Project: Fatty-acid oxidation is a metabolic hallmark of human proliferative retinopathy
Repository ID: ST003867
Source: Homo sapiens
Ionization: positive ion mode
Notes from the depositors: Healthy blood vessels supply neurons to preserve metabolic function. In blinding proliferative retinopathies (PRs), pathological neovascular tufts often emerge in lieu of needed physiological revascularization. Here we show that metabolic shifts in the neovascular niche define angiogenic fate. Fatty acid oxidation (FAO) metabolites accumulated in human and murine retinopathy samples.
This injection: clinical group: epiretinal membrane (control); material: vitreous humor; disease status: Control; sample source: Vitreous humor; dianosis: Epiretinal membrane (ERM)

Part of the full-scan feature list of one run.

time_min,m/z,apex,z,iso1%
1.65,355.070,4.7e5,1,24
1.65,447.347,3.5e5,1,30
1.65,70.921,7.8e4,-,-
1.66,433.331,1.7e5,1,31
1.66,537.149,8.2e4,-,-
1.67,419.316,7.6e5,1,26
1.67,372.100,6.7e5,1,9
1.67,554.176,5.7e5,1,33
1.67,682.363,4.7e5,1,38
1.67,70.810,4.6e5,-,-
1.67,371.316,3.0e5,-,-
1.67,413.266,2.4e5,-,-
1.67,409.183,2.3e5,-,-
1.67,70.810,1.9e5,-,-
1.67,72.702,1.9e5,-,-
1.67,224.063,1.7e5,-,-
1.67,70.922,1.5e5,-,-
1.67,322.078,9.3e4,-,-
1.67,427.378,8.4e4,-,-
1.67,72.701,8.3e4,-,-
1.67,411.180,8.1e4,-,-
1.67,565.519,4.9e4,-,-
1.67,275.164,4.7e4,-,-
1.67,716.530,4.6e4,-,-
1.68,297.083,5.4e5,-,-
1.68,71.086,2.7e5,-,-
1.68,463.131,1.7e5,-,-
1.68,548.301,1.7e5,1,52
1.68,431.179,1.7e5,-,-
1.68,299.062,1.3e5,-,-
1.68,436.342,1.2e5,-,-
1.68,393.206,9.9e4,-,-
1.68,248.059,8.6e4,-,-
1.68,385.235,8.0e4,-,-
1.68,479.482,5.9e4,-,-
1.68,127.148,4.7e4,-,-
1.69,123.079,7.2e5,-,-
1.69,85.076,7.1e5,-,-
1.69,82.053,6.9e5,-,-
1.69,149.045,3.6e5,-,-
